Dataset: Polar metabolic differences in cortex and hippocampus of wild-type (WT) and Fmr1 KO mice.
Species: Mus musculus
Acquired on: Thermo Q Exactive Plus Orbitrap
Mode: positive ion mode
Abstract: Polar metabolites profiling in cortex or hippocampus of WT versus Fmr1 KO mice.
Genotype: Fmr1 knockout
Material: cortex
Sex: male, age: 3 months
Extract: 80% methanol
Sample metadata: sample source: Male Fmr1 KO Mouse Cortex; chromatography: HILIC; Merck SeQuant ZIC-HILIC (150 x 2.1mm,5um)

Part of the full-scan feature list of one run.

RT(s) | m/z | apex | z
96 | 814.628 | 9.7e4 | -
96 | 87.624 | 9.6e4 | -
96 | 370.354 | 8.4e4 | -
96 | 720.588 | 8.1e4 | -
96 | 84.733 | 7.9e4 | -
96 | 756.551 | 7.7e4 | -
96 | 81.401 | 6.8e4 | -
98 | 737.578 | 1.8e5 | -
98 | 253.216 | 8.4e4 | -
98 | 281.247 | 7.5e4 | -
98 | 758.604 | 6.2e4 | -
98 | 863.689 | 5.0e4 | -
98 | 270.279 | 4.9e4 | -
99 | 421.317 | 3.7e5 | 1
99 | 292.102 | 3.5e5 | -
99 | 760.639 | 1.2e5 | -
99 | 816.646 | 1.0e5 | 1
99 | 454.155 | 9.2e4 | -
99 | 606.369 | 8.5e4 | -
99 | 584.356 | 7.8e4 | -
99 | 73.026 | 7.7e4 | -
99 | 813.690 | 7.7e4 | -
99 | 527.296 | 7.3e4 | -
99 | 295.226 | 7.3e4 | -
99 | 710.592 | 6.6e4 | -
101 | 524.371 | 3.8e5 | -
101 | 919.491 | 3.8e5 | 2
101 | 284.294 | 1.2e5 | -
101 | 415.211 | 1.0e5 | -
101 | 922.784 | 9.6e4 | 1
101 | 898.783 | 8.5e4 | 1
101 | 530.324 | 8.0e4 | -
101 | 570.282 | 8.0e4 | -
101 | 242.248 | 6.9e4 | -
101 | 610.335 | 6.3e4 | -
102 | 366.139 | 2.0e5 | -
102 | 263.200 | 1.5e5 | -
102 | 272.258 | 1.4e5 | -
102 | 326.163 | 1.1e5 | -
102 | 348.201 | 1.1e5 | -
102 | 297.242 | 1.0e5 | -
102 | 759.636 | 9.7e4 | -
102 | 303.232 | 8.9e4 | -
102 | 480.308 | 8.6e4 | -
102 | 526.314 | 7.5e4 | -
102 | 157.170 | 7.3e4 | -
102 | 400.342 | 7.3e4 | -
102 | 287.149 | 5.9e4 | -
104 | 522.355 | 4.5e5 | -
104 | 502.292 | 1.2e5 | -
104 | 246.152 | 6.6e4 | -
104 | 568.339 | 5.9e4 | -
104 | 520.339 | 5.8e4 | -
105 | 159.065 | 2.4e5 | -
105 | 526.293 | 2.3e5 | -
105 | 304.175 | 2.2e5 | -
105 | 236.113 | 1.8e5 | -
105 | 212.091 | 1.8e5 | -
105 | 896.768 | 1.4e5 | 1
105 | 214.216 | 1.3e5 | -
105 | 544.339 | 1.2e5 | -
105 | 482.324 | 9.9e4 | -
105 | 309.227 | 8.9e4 | -
105 | 303.173 | 8.9e4 | -
105 | 229.235 | 8.4e4 | -
105 | 163.148 | 7.5e4 | -
105 | 286.237 | 7.1e4 | -
105 | 175.148 | 6.9e4 | -
105 | 191.179 | 6.6e4 | -
105 | 249.185 | 6.5e4 | -
105 | 209.190 | 6.2e4 | -
105 | 138.055 | 5.7e4 | -
105 | 177.055 | 5.3e4 | -
105 | 265.180 | 5.1e4 | -
107 | 195.102 | 3.7e5 | -
107 | 217.122 | 1.1e5 | -
107 | 271.154 | 1.1e5 | -
107 | 494.324 | 1.0e5 | -
107 | 279.231 | 9.2e4 | -
107 | 219.174 | 8.4e4 | -
107 | 924.799 | 7.9e4 | 1
107 | 251.200 | 7.3e4 | -
108 | 317.211 | 5.4e5 | 1
108 | 246.116 | 3.3e5 | -
108 | 299.200 | 1.9e5 | -
108 | 352.248 | 1.7e5 | -
108 | 149.096 | 1.4e5 | -
108 | 525.374 | 1.2e5 | -
108 | 215.143 | 8.6e4 | -
108 | 303.137 | 8.4e4 | -
108 | 99.081 | 7.4e4 | -
108 | 253.180 | 7.3e4 | -
108 | 186.185 | 7.2e4 | -
108 | 127.075 | 6.9e4 | -
108 | 375.215 | 6.7e4 | -
108 | 239.164 | 6.3e4 | -
109 | 113.060 | 5.0e5 | -
109 | 119.086 | 4.8e5 | 1
109 | 237.148 | 4.4e5 | -
109 | 74.072 | 4.1e5 | -
109 | 398.290 | 3.5e5 | -
109 | 200.201 | 3.4e5 | -
109 | 258.116 | 3.1e5 | -
109 | 272.185 | 2.4e5 | -
109 | 233.153 | 2.4e5 | -
109 | 195.138 | 2.4e5 | -
109 | 167.070 | 2.2e5 | -
109 | 260.131 | 1.9e5 | -
109 | 251.164 | 1.8e5 | -
109 | 201.127 | 1.7e5 | -
109 | 235.133 | 1.6e5 | -
109 | 123.117 | 1.5e5 | -
109 | 135.117 | 1.4e5 | -
109 | 265.143 | 1.3e5 | -
109 | 197.154 | 1.3e5 | -
109 | 247.133 | 1.1e5 | -
109 | 147.080 | 1.1e5 | -
109 | 99.044 | 1.1e5 | -
109 | 149.132 | 1.1e5 | -
109 | 223.169 | 1.1e5 | -
109 | 365.291 | 1.0e5 | -
109 | 95.050 | 9.7e4 | -
109 | 159.157 | 8.2e4 | -
109 | 244.227 | 7.9e4 | -
109 | 165.127 | 7.2e4 | -
109 | 221.117 | 7.2e4 | -
109 | 167.143 | 7.1e4 | -
109 | 272.222 | 6.9e4 | -
109 | 72.045 | 6.8e4 | -
109 | 876.799 | 6.7e4 | -
109 | 253.143 | 6.4e4 | -
109 | 282.279 | 6.2e4 | -
109 | 193.159 | 6.1e4 | -
109 | 173.132 | 5.9e4 | -
111 | 107.049 | 2.8e5 | -
111 | 205.122 | 2.4e5 | -
111 | 191.143 | 1.6e5 | -
111 | 151.112 | 1.3e5 | -
111 | 174.131 | 1.1e5 | -
111 | 372.310 | 1.1e5 | -
111 | 179.143 | 1.1e5 | -
111 | 298.147 | 9.9e4 | -
111 | 221.153 | 9.8e4 | -
111 | 151.148 | 9.0e4 | -
111 | 900.799 | 8.6e4 | -
111 | 269.174 | 8.5e4 | -
111 | 254.211 | 8.4e4 | -
111 | 342.248 | 7.9e4 | -
111 | 295.211 | 6.7e4 | -
112 | 315.137 | 3.7e5 | -
112 | 317.153 | 3.1e5 | -
112 | 111.081 | 1.7e5 | -
112 | 141.091 | 1.3e5 | -
112 | 408.161 | 1.3e5 | -
112 | 325.222 | 9.4e4 | -
112 | 217.107 | 9.2e4 | -
112 | 198.055 | 8.3e4 | -
112 | 205.158 | 6.6e4 | -
112 | 228.196 | 6.3e4 | -
112 | 237.185 | 6.1e4 | -
112 | 181.086 | 5.5e4 | -
114 | 109.101 | 2.8e5 | -
114 | 219.138 | 2.6e5 | -
114 | 97.065 | 2.5e5 | -
114 | 149.060 | 2.0e5 | -
114 | 281.196 | 1.9e5 | -
114 | 230.211 | 1.9e5 | -
114 | 179.107 | 1.8e5 | -
114 | 177.127 | 1.6e5 | -
114 | 137.096 | 1.6e5 | -
114 | 355.168 | 1.4e5 | -
114 | 115.076 | 1.4e5 | -
114 | 288.253 | 1.3e5 | -
114 | 165.091 | 1.3e5 | -
114 | 167.107 | 1.3e5 | -
114 | 209.154 | 1.2e5 | -
114 | 187.079 | 1.2e5 | -
114 | 181.122 | 1.2e5 | -
114 | 185.117 | 1.2e5 | -
114 | 153.091 | 1.2e5 | -
114 | 139.075 | 1.1e5 | -
114 | 175.112 | 1.0e5 | -
114 | 223.133 | 1.0e5 | -
114 | 212.201 | 6.8e4 | -
114 | 199.170 | 6.0e4 | -
115 | 224.914 | 1.8e5 | -
115 | 237.169 | 1.7e5 | -
115 | 370.295 | 1.6e5 | -
115 | 226.912 | 1.4e5 | -
115 | 93.070 | 1.3e5 | -
115 | 267.159 | 1.2e5 | -
115 | 328.233 | 1.2e5 | -
115 | 161.132 | 1.0e5 | -
115 | 518.318 | 6.9e4 | -
117 | 183.186 | 3.3e5 | -
117 | 114.128 | 3.2e5 | -
117 | 131.064 | 3.1e5 | -
117 | 105.954 | 3.0e5 | -
117 | 435.167 | 2.9e5 | -
117 | 278.038 | 2.8e5 | -
117 | 145.985 | 2.8e5 | -
117 | 95.086 | 2.6e5 | -
117 | 290.074 | 2.5e5 | -
117 | 115.087 | 2.5e5 | -
117 | 168.069 | 2.4e5 | -
117 | 121.101 | 2.4e5 | -
117 | 101.060 | 2.3e5 | -
117 | 156.042 | 2.3e5 | -
117 | 409.271 | 2.3e5 | -
117 | 243.185 | 2.3e5 | -
117 | 198.128 | 2.0e5 | -
117 | 172.169 | 1.9e5 | -
117 | 200.143 | 1.8e5 | -
117 | 143.118 | 1.8e5 | -
117 | 94.066 | 1.8e5 | -
117 | 235.169 | 1.8e5 | -
117 | 127.123 | 1.8e5 | -
117 | 99.092 | 1.7e5 | -
117 | 133.076 | 1.6e5 | -
117 | 437.164 | 1.6e5 | -
117 | 85.077 | 1.6e5 | -
117 | 444.404 | 1.6e5 | -
117 | 169.086 | 1.6e5 | -
117 | 133.101 | 1.6e5 | -
117 | 319.226 | 1.5e5 | -
117 | 236.027 | 1.5e5 | -
117 | 191.085 | 1.5e5 | -
117 | 129.048 | 1.4e5 | -
117 | 107.086 | 1.4e5 | -
117 | 311.206 | 1.4e5 | -
117 | 230.248 | 1.4e5 | -
117 | 150.077 | 1.4e5 | -
117 | 169.134 | 1.2e5 | -
117 | 112.051 | 1.2e5 | -
117 | 207.138 | 1.1e5 | -
117 | 101.108 | 1.1e5 | -
117 | 274.274 | 1.1e5 | -
117 | 301.216 | 1.1e5 | -
117 | 183.095 | 1.1e5 | -
117 | 337.237 | 9.1e4 | -
117 | 225.148 | 9.1e4 | -
117 | 241.180 | 8.9e4 | -
117 | 216.196 | 8.5e4 | -
117 | 229.170 | 8.5e4 | -
117 | 126.066 | 7.1e4 | -
117 | 240.232 | 7.1e4 | -
117 | 516.301 | 6.8e4 | -
117 | 203.107 | 6.5e4 | -
117 | 223.096 | 6.5e4 | -
117 | 191.164 | 5.4e4 | -
118 | 267.180 | 4.2e5 | -
118 | 139.112 | 2.0e5 | -
118 | 198.185 | 1.8e5 | -
118 | 343.295 | 1.6e5 | -
118 | 81.070 | 1.6e5 | -
118 | 731.408 | 1.4e5 | -
118 | 211.133 | 1.3e5 | -
118 | 259.111 | 1.3e5 | -
118 | 213.148 | 1.1e5 | -
118 | 83.050 | 1.1e5 | -
118 | 125.096 | 1.0e5 | -
118 | 468.308 | 9.9e4 | -
118 | 213.138 | 9.8e4 | -
118 | 432.280 | 9.2e4 | -
118 | 850.784 | 8.9e4 | -
118 | 137.060 | 8.7e4 | -
118 | 257.222 | 7.7e4 | -
118 | 220.133 | 6.7e4 | -
118 | 121.065 | 6.6e4 | -
118 | 124.112 | 5.6e4 | -
118 | 112.112 | 5.6e4 | -
120 | 193.122 | 2.0e5 | -
120 | 105.070 | 1.8e5 | -
120 | 109.065 | 1.6e5 | -
120 | 305.153 | 1.5e5 | -
120 | 183.101 | 1.3e5 | -
120 | 180.175 | 1.3e5 | -
120 | 314.217 | 1.3e5 | -
120 | 297.191 | 1.2e5 | -
120 | 459.263 | 1.2e5 | -
120 | 388.254 | 1.2e5 | -
120 | 202.090 | 9.5e4 | -
120 | 144.138 | 9.1e4 | -
120 | 125.060 | 7.2e4 | -
120 | 388.305 | 6.5e4 | -
120 | 130.123 | 5.9e4 | -
120 | 154.123 | 5.5e4 | -
121 | 247.111 | 2.2e5 | -
121 | 132.102 | 1.5e5 | -
121 | 190.090 | 1.4e5 | -
121 | 342.263 | 1.2e5 | -
121 | 117.070 | 9.0e4 | -
121 | 203.143 | 7.6e4 | -
121 | 159.117 | 7.4e4 | -
121 | 197.117 | 7.3e4 | -
122 | 253.164 | 4.6e5 | -
122 | 344.227 | 1.5e5 | -
122 | 342.238 | 1.4e5 | -
122 | 526.258 | 1.3e5 | -
122 | 249.148 | 1.2e5 | -
122 | 187.144 | 1.2e5 | -
122 | 328.248 | 1.1e5 | -
122 | 373.178 | 9.1e4 | -
122 | 384.274 | 9.0e4 | -
122 | 574.277 | 8.5e4 | -
122 | 287.141 | 8.3e4 | -
122 | 213.112 | 7.1e4 | -
124 | 292.103 | 4.1e5 | -
124 | 212.164 | 3.5e5 | -
124 | 240.142 | 3.3e5 | -
124 | 261.090 | 3.2e5 | -
124 | 283.175 | 2.8e5 | -
124 | 314.232 | 2.6e5 | -
124 | 360.274 | 2.3e5 | -
124 | 132.011 | 1.8e5 | -
124 | 300.202 | 1.8e5 | -
124 | 274.110 | 1.7e5 | -
124 | 209.117 | 1.7e5 | -
124 | 331.132 | 1.6e5 | -
124 | 121.029 | 1.6e5 | -
124 | 227.128 | 1.5e5 | -
124 | 189.033 | 1.5e5 | -
124 | 191.107 | 1.2e5 | -
124 | 358.259 | 1.1e5 | -
124 | 884.514 | 1.0e5 | -
124 | 86.006 | 9.7e4 | -
124 | 111.117 | 9.5e4 | -
124 | 122.027 | 9.5e4 | -
124 | 207.101 | 8.5e4 | -
125 | 209.138 | 5.6e5 | -
125 | 120.081 | 4.7e5 | -
125 | 179.049 | 4.6e5 | -
125 | 172.133 | 4.2e5 | -
125 | 326.207 | 3.0e5 | -
125 | 275.142 | 2.6e5 | -
125 | 423.260 | 2.6e5 | -
125 | 332.243 | 2.6e5 | -
125 | 198.149 | 2.4e5 | -
125 | 952.556 | 2.3e5 | -
125 | 825.883 | 2.3e5 | -
125 | 500.206 | 2.1e5 | -
125 | 208.097 | 2.1e5 | -
125 | 231.170 | 2.1e5 | -
125 | 522.292 | 2.0e5 | -
125 | 133.086 | 2.0e5 | -
125 | 204.123 | 1.9e5 | -
125 | 166.086 | 1.9e5 | -
125 | 381.188 | 1.9e5 | -
125 | 478.221 | 1.9e5 | -
125 | 89.060 | 1.8e5 | -
125 | 273.090 | 1.8e5 | -
125 | 652.301 | 1.7e5 | -
125 | 238.107 | 1.7e5 | -
125 | 328.223 | 1.7e5 | -
125 | 205.064 | 1.6e5 | -
125 | 213.123 | 1.5e5 | -
125 | 884.874 | 1.4e5 | -
125 | 318.181 | 1.3e5 | -
125 | 286.201 | 1.3e5 | -
125 | 531.248 | 1.2e5 | -
125 | 228.123 | 1.1e5 | -
125 | 158.117 | 1.0e5 | -
125 | 151.075 | 8.8e4 | -
125 | 192.159 | 7.9e4 | -
125 | 155.118 | 5.8e4 | -
127 | 186.112 | 2.0e5 | -
127 | 825.816 | 2.0e5 | -
127 | 884.587 | 1.9e5 | -
127 | 308.091 | 1.7e5 | -
127 | 411.169 | 1.6e5 | -
127 | 149.074 | 1.5e5 | -
127 | 822.308 | 1.2e5 | -
127 | 206.154 | 1.1e5 | -
127 | 330.227 | 9.0e4 | -
128 | 884.802 | 2.1e5 | -
128 | 822.558 | 1.7e5 | -
128 | 822.433 | 1.4e5 | -
128 | 939.923 | 1.4e5 | -
128 | 731.053 | 1.4e5 | -
128 | 738.783 | 7.6e4 | -
130 | 731.276 | 1.7e5 | -
130 | 939.779 | 1.2e5 | -
130 | 433.151 | 1.2e5 | -
130 | 658.149 | 9.0e4 | -
130 | 738.837 | 8.7e4 | -
130 | 201.160 | 8.5e4 | -
130 | 212.105 | 8.3e4 | -
130 | 741.297 | 6.8e4 | -
130 | 802.320 | 6.2e4 | -
130 | 118.090 | 5.6e4 | -
131 | 731.164 | 1.6e5 | 3
131 | 231.043 | 1.3e5 | -
131 | 304.211 | 9.1e4 | -
131 | 213.094 | 8.1e4 | -
131 | 190.053 | 5.7e4 | -
133 | 232.191 | 2.6e5 | -
133 | 138.091 | 8.8e4 | -
133 | 126.091 | 7.7e4 | -
133 | 217.154 | 4.7e4 | -
134 | 212.084 | 1.1e5 | -
